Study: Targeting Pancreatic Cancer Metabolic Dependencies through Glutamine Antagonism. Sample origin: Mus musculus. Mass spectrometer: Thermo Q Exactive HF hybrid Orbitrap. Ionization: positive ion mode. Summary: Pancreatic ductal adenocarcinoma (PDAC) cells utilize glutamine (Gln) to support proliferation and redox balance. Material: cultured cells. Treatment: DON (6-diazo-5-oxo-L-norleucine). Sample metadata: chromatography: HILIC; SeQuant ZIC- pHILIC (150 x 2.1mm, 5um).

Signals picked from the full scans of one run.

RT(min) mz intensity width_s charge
6.48 78.0910 6.8e4 14 -
6.48 91.0295 6.5e4 402 -
6.50 90.0554 1.1e5 23 -
6.50 100.0396 5.0e4 23 -
6.50 705.5901 4.9e4 13 -
6.50 214.1796 4.0e4 181 -
6.50 617.3596 3.9e4 22 -
6.50 212.0638 3.0e4 9 -
6.53 122.0160 1.0e5 8 -
6.55 122.0379 7.0e4 7 -
6.55 78.1014 6.2e4 11 -
6.55 112.1122 5.8e4 13 -
6.55 315.2996 4.1e4 21 -
6.55 228.2069 3.9e4 46 -
6.57 78.0795 6.2e4 8 -
6.57 175.1076 3.7e4 9 -
6.59 78.1022 7.8e4 5 -
6.59 78.1124 4.2e4 35 -
6.61 213.0411 4.5e4 19 -
6.64 488.0806 7.5e4 17 -
6.64 289.0398 5.7e4 18 -
6.64 211.1535 5.7e4 27 -
6.66 212.1500 1.4e5 31 -
6.66 78.0912 1.1e5 11 -
6.66 244.1902 4.3e4 49 -
6.66 78.0682 4.0e4 15 -
6.66 78.1138 3.7e4 30 -
6.66 229.1543 3.5e4 14 -
6.69 245.0763 1.3e5 21 -
6.69 78.0797 8.0e4 7 -
6.69 174.0759 4.0e4 22 -
6.69 816.6072 4.0e4 41 -
6.69 198.1234 3.3e4 44 -
6.71 132.0654 1.8e5 23 -
6.71 212.0382 1.5e5 22 -
6.71 212.2066 5.9e4 46 -
6.71 211.3650 5.7e4 40 -
6.71 125.0709 5.1e4 45 -
6.71 212.8283 4.6e4 15 -
6.71 734.6015 4.4e4 51 -
6.71 215.1020 4.3e4 62 -
6.71 289.6400 3.7e4 39 -
6.71 96.0084 3.2e4 14 -
6.73 194.0843 1.8e5 171 -
6.73 215.0937 1.6e5 102 -
6.73 478.1447 9.1e4 18 -
6.73 267.0580 8.7e4 14 -
6.73 740.5539 5.9e4 37 -
6.73 835.6624 5.6e4 26 -
6.73 187.1267 3.7e4 124 -
6.73 93.0702 3.6e4 21 -
6.73 446.1673 3.4e4 6 -
6.76 122.0395 1.5e5 14 -
6.76 780.5489 6.0e4 30 -
6.76 211.9828 5.6e4 22 -
6.76 158.0810 4.3e4 42 -
6.76 213.0422 3.9e4 41 -
6.76 119.0730 3.8e4 12 -
6.76 211.3675 3.8e4 17 -
6.76 105.0702 3.5e4 10 -
6.76 422.1830 3.4e4 15 -
6.76 837.6164 3.4e4 18 -
6.76 767.5729 3.2e4 32 -
6.78 121.9950 1.7e5 10 -
6.78 809.5842 9.5e4 33 -
6.78 70.0658 5.5e4 18 -
6.78 120.0575 4.6e4 15 -
6.78 798.5385 3.8e4 30 -
6.78 174.1066 3.7e4 22 -
6.78 129.0658 3.7e4 58 -
6.78 767.5964 2.9e4 10 -
6.80 78.0797 1.6e5 5 -
6.80 78.1028 1.4e5 12 -
6.80 78.0912 1.4e5 10 -
6.80 162.0759 1.3e5 24 -
6.80 114.0727 1.3e5 15 -
6.80 176.0717 6.3e4 13 -
6.80 129.0777 5.5e4 19 -
6.80 77.0389 3.4e4 15 -
6.80 100.1124 3.4e4 86 -
6.82 122.0178 2.3e5 10 -
6.82 131.0490 1.6e5 15 -
6.82 140.0790 1.5e5 15 -
6.82 91.0546 1.4e5 18 -
6.82 107.0493 1.3e5 15 -
6.82 754.5333 8.1e4 43 -
6.82 122.0223 5.9e4 34 -
6.82 255.1444 4.2e4 34 -
6.82 102.0466 4.0e4 12 -
6.82 217.1069 3.8e4 25 -
6.82 97.0763 3.7e4 12 -
6.82 78.0573 3.6e4 28 -
6.82 78.1076 3.1e4 15 -
6.84 137.0746 2.3e5 6 -
6.84 144.0806 1.9e5 18 -
6.84 212.1507 1.7e5 19 -
6.84 158.0897 1.5e5 15 -
6.84 190.0860 9.8e4 19 -
6.84 98.0779 8.2e4 11 -
6.84 212.7682 4.5e4 14 -
6.84 72.0450 4.1e4 28 -
6.84 836.6672 3.9e4 43 -
6.84 93.8125 3.7e4 37 -
6.84 380.1726 3.6e4 25 -
6.84 793.6124 3.4e4 25 -
6.84 78.0848 3.0e4 18 -
6.86 137.0157 1.7e5 5 -
6.86 149.0595 1.6e5 19 -
6.86 78.0806 1.5e5 7 -
6.86 152.1073 1.4e5 18 -
6.86 78.1037 1.2e5 5 -
6.86 121.9969 1.2e5 5 -
6.86 83.0609 8.5e4 22 -
6.86 78.0690 5.7e4 16 -
6.86 166.0463 5.3e4 9 -
6.86 171.1379 4.0e4 25 -
6.86 488.2577 4.0e4 15 -
6.86 122.0464 3.3e4 36 -
6.86 183.0763 3.0e4 18 -
6.89 199.1162 8.6e4 16 -
6.89 110.0778 8.1e4 15 -
6.89 136.6972 7.5e4 12 -
6.89 137.3952 6.9e4 8 -
6.89 178.1174 6.5e4 16 -
6.89 193.1334 5.7e4 35 -
6.89 175.1160 5.7e4 19 -
6.89 128.1075 4.6e4 19 -
6.89 78.1085 4.6e4 22 -
6.89 121.0778 4.3e4 15 -
6.89 255.2423 3.4e4 25 -
6.91 144.0652 8.4e4 15 -
6.91 122.0282 6.5e4 23 -
6.91 78.0978 6.4e4 18 -
6.91 122.0247 5.9e4 16 -
6.91 78.1004 5.8e4 6 -
6.91 95.0859 3.7e4 185 -
6.94 78.0795 1.7e5 11 -
6.94 136.9872 1.7e5 13 -
6.94 137.1030 1.4e5 11 -
6.94 488.0753 1.3e5 17 -
6.94 94.0403 7.2e4 18 -
6.94 311.1477 6.5e4 13 -
6.94 301.2921 4.0e4 47 -
6.94 241.9915 3.9e4 14 -
6.94 195.1225 3.8e4 97 -
6.94 488.2503 3.8e4 22 -
6.94 216.9212 3.5e4 26 -
6.94 93.8142 3.4e4 17 -
6.94 113.1074 3.1e4 54 -
6.94 169.0758 3.1e4 49 -
6.96 121.9954 1.8e5 22 -
6.96 78.0800 1.6e5 12 -
6.96 78.1029 1.5e5 18 -
6.96 136.5565 1.1e5 11 -
6.96 137.5370 9.9e4 14 -
6.96 78.1033 9.7e4 8 -
6.96 122.0419 9.2e4 6 -
6.96 78.1141 7.8e4 25 -
6.96 122.0291 6.3e4 21 -
6.96 330.0585 5.4e4 18 -
6.96 137.0655 5.3e4 14 -
6.96 137.0674 4.9e4 17 -
6.96 424.1850 4.2e4 67 -
6.96 122.0499 4.0e4 26 -
6.96 487.9001 3.7e4 26 -
6.96 755.5369 3.6e4 41 -
6.98 78.0680 6.6e4 11 -
6.98 122.0618 5.7e4 26 -
6.98 67.0295 4.0e4 18 -
6.98 120.0656 3.7e4 25 -
7.00 122.0396 1.9e5 17 -
7.00 78.0911 1.7e5 12 -
7.00 78.0684 6.8e4 21 -
7.00 817.6482 6.2e4 52 -
7.00 96.0641 5.4e4 23 -
7.00 121.9729 5.3e4 33 -
7.00 823.6592 4.3e4 14 -
7.00 824.6488 4.1e4 8 -
7.02 78.1022 1.6e5 8 -
7.02 300.2887 1.6e5 49 -
7.02 178.0720 1.2e5 18 -
7.02 370.1143 7.5e4 21 -
7.02 122.0510 3.5e4 20 -
7.02 84.0449 3.5e4 22 -
7.04 273.0833 2.1e5 13 -
7.04 137.1037 1.6e5 19 -
7.04 136.6666 1.2e5 10 -
7.04 137.4255 1.1e5 12 -
7.04 88.0761 8.0e4 5 -
7.04 200.0540 7.1e4 15 -
7.04 136.5565 5.8e4 14 -
7.04 122.0239 5.4e4 24 -
7.04 160.0245 5.2e4 15 -
7.04 656.2503 4.5e4 33 -
7.04 212.8273 4.2e4 13 -
7.04 120.0193 3.9e4 11 -
7.04 105.0450 3.4e4 6 -
7.04 200.2368 3.0e4 39 -
7.07 149.0232 2.1e5 145 -
7.07 122.0176 2.0e5 8 -
7.07 137.4265 8.6e4 14 -
7.07 181.0093 6.2e4 18 -
7.07 137.0225 6.1e4 18 -
7.07 240.1084 6.1e4 19 -
7.07 173.1648 4.7e4 23 -
7.07 137.0782 4.5e4 11 -
7.07 289.6399 4.5e4 23 -
7.07 837.6147 4.0e4 20 -
7.07 137.0807 3.3e4 13 -
7.07 842.6222 3.3e4 51 -
7.07 114.0663 3.0e4 15 -
7.09 121.9956 1.5e5 8 -
7.09 78.0916 1.3e5 5 -
7.09 122.0405 1.0e5 21 -
7.09 239.9933 7.4e4 19 -
7.09 137.0637 6.9e4 15 -
7.09 362.0846 6.9e4 18 -
7.09 78.1144 6.0e4 9 -
7.09 137.0663 4.1e4 9 -
7.09 246.1443 4.0e4 14 -
7.09 487.9035 3.2e4 19 -
7.11 78.1037 1.3e5 6 -
7.11 78.0808 1.3e5 6 -
7.11 136.6975 8.3e4 9 -
7.11 137.3952 7.5e4 6 -
7.11 136.6680 4.9e4 10 -
7.11 284.2941 4.4e4 29 -
7.11 212.7680 3.7e4 17 -
7.11 243.2063 3.5e4 39 -
7.11 122.0012 3.1e4 17 -
7.11 141.1385 2.9e4 33 -
7.13 121.9969 1.1e5 6 -
7.15 78.1047 1.1e5 6 -
7.15 488.0842 7.3e4 15 -
7.15 148.0602 4.0e4 10 -
7.15 212.0328 3.2e4 10 -
7.17 122.0201 1.4e5 13 -
7.17 121.9988 1.1e5 10 -
7.17 122.0428 1.1e5 9 -
7.17 78.0932 9.7e4 6 -
7.17 137.5379 4.7e4 8 -
7.17 78.0698 3.7e4 9 -
7.17 122.0627 3.2e4 23 -
7.19 275.1566 9.2e4 10 -
7.19 78.1039 8.3e4 8 -
7.19 262.1643 6.0e4 20 -
7.19 252.0477 3.5e4 24 -
7.19 164.0374 3.5e4 16 -
7.19 688.1540 3.4e4 12 -
7.19 115.1232 3.0e4 12 -
7.19 128.9534 2.9e4 18 -
7.21 268.1397 1.9e5 10 -
7.21 174.0760 1.3e5 8 -
7.21 78.0812 9.6e4 10 -
7.21 312.1275 3.2e4 14 -
7.23 88.0761 9.2e4 13 -
7.23 204.0869 4.7e4 80 -
7.23 578.2727 3.6e4 13 -
7.23 256.2629 3.0e4 19 -
7.26 81.0453 1.1e5 29 -
7.26 215.1019 3.6e4 32 -
7.28 760.6189 7.0e4 14 -
7.28 228.0976 6.9e4 18 -
7.28 212.8280 5.4e4 14 -
7.28 122.0713 3.2e4 10 -
7.30 78.0792 1.0e5 5 -
7.30 183.0875 9.8e4 14 -
7.30 78.1021 9.8e4 5 -
7.30 124.0870 6.2e4 40 -
7.30 211.4245 4.8e4 17 -
7.30 725.7115 3.8e4 35 -
7.30 78.0659 3.6e4 14 -
7.30 144.1017 3.0e4 23 -
7.30 843.6637 2.9e4 23 -
7.32 174.0760 1.7e5 13 -
7.32 122.0178 1.6e5 19 -
7.32 122.0398 1.1e5 13 -
7.32 121.9950 9.4e4 4 -
7.32 136.0757 6.1e4 20 -
7.32 211.9818 5.6e4 24 -
7.32 198.1235 3.4e4 36 -
7.32 227.1135 3.4e4 23 -
7.32 140.0946 3.3e4 11 -
7.32 186.2213 3.0e4 25 -
7.34 212.0399 1.6e5 9 -
7.34 78.0801 9.2e4 6 -
7.34 78.1131 3.7e4 34 -
7.34 514.3106 3.6e4 16 -
7.36 78.0915 9.8e4 9 -
7.36 141.1233 3.9e4 19 -
7.36 86.0827 3.4e4 11 -
7.36 121.9741 3.0e4 8 -
7.36 239.1020 2.9e4 13 -
7.38 748.6151 2.1e5 13 -
7.38 78.1027 1.1e5 9 -
7.38 132.0742 8.2e4 19 -
7.38 228.1955 7.5e4 36 -
7.38 94.0655 7.4e4 23 -
7.38 173.1283 4.9e4 26 -
7.38 210.0956 3.7e4 12 -
7.38 131.6388 3.4e4 6 -
7.38 109.1014 3.2e4 45 -
7.40 192.0653 1.2e5 16 -
7.40 78.0906 1.2e5 5 -
7.40 88.0760 9.6e4 12 -
7.40 132.1291 7.8e4 14 -
7.40 211.1533 7.2e4 19 -
7.40 139.1482 5.1e4 11 -
7.40 139.0887 4.8e4 7 -
7.40 176.0656 3.7e4 15 -
7.40 86.0823 3.5e4 13 -
7.40 221.0914 3.2e4 13 -
7.40 461.1374 3.1e4 20 -
7.40 193.0947 3.0e4 15 -
7.42 122.0195 1.1e5 9 -
7.42 384.2198 3.1e4 106 -
7.44 91.1073 1.7e5 18 -
7.44 83.0609 8.1e4 30 -
7.44 178.1072 6.5e4 16 -
7.44 212.2064 6.2e4 46 -
7.46 212.0384 1.7e5 46 -
7.46 126.0774 1.0e5 16 -
7.46 399.3455 3.3e4 6 -
7.46 170.1172 2.9e4 6 -
7.48 228.1957 8.4e4 102 -
7.48 140.1251 3.6e4 19 -
7.48 239.1026 2.9e4 10 -
7.51 78.1026 1.2e5 6 -
7.51 78.0910 1.2e5 6 -
7.51 211.1531 8.0e4 49 -
7.51 213.0419 8.0e4 17 -
7.51 190.1073 6.5e4 33 -
7.51 124.0394 3.2e4 32 -
7.51 211.3675 2.9e4 6 -
7.53 122.0405 1.2e5 5 -
7.53 219.0975 3.5e4 8 -
7.53 122.0011 3.2e4 31 -
7.55 200.0485 9.9e4 15 -
7.55 137.1035 6.0e4 7 -
7.55 125.1073 5.9e4 106 -
7.57 359.1022 1.4e5 25 -
7.57 78.1034 1.3e5 5 -
7.57 211.9834 6.3e4 26 -
7.57 763.6022 4.5e4 9 -
7.57 313.0513 4.4e4 11 -
7.57 136.6678 3.7e4 10 -
7.57 725.3770 3.6e4 7 -
7.59 122.0179 2.2e5 12 -
7.59 121.9955 1.5e5 9 -
7.59 78.0913 1.4e5 5 -
7.59 78.0797 1.4e5 5 -
7.59 137.4266 7.3e4 6 -
7.59 219.0978 7.0e4 11 -
7.59 211.3651 5.9e4 52 -
7.59 78.1115 4.8e4 36 -
7.59 212.8279 4.7e4 28 -
7.59 315.2998 3.8e4 49 -
7.59 180.1017 3.3e4 44 -
7.61 119.0353 2.1e5 6 -
7.61 212.0400 1.5e5 20 -
7.61 78.1027 1.3e5 5 -
7.61 136.9865 8.1e4 11 -
7.61 745.4175 6.1e4 29 1
7.61 78.0681 5.0e4 20 -
7.61 373.0605 4.7e4 20 -
7.61 734.6027 4.1e4 29 -
7.61 137.1081 3.9e4 21 -
7.61 137.0795 3.9e4 13 -
7.61 137.0109 3.9e4 7 -
7.61 217.1068 3.3e4 34 -
7.63 78.1033 1.6e5 5 -
7.63 78.0916 1.5e5 5 -
7.63 139.0459 9.6e4 16 -
7.63 162.0760 6.6e4 10 -
7.63 142.0861 6.0e4 25 -
7.63 332.0960 5.7e4 16 -
7.63 122.0288 4.6e4 21 -
7.63 128.0706 4.6e4 24 -
7.63 772.5829 4.2e4 13 -
7.66 94.0404 9.0e4 20 -
7.66 78.1146 5.6e4 15 -
7.66 121.9514 3.3e4 20 -
7.68 78.0917 1.6e5 7 -
7.68 121.9972 1.6e5 11 -
7.68 78.1032 1.5e5 10 -
7.68 139.0522 8.4e4 20 -
7.68 78.0692 6.5e4 11 -
7.68 137.0232 5.8e4 19 -
7.68 89.0553 3.6e4 18 -
7.68 216.9234 3.3e4 7 -
7.68 488.2577 3.3e4 39 -
7.68 214.1259 2.9e4 70 -
7.71 122.0187 2.2e5 19 -
7.71 78.1044 1.4e5 8 -
7.71 136.6973 1.2e5 13 -
7.71 137.3954 1.1e5 12 -
7.71 270.0841 1.0e5 20 -
7.71 122.0262 9.9e4 6 -
7.71 122.0295 6.5e4 19 -
7.71 78.0968 6.3e4 21 -
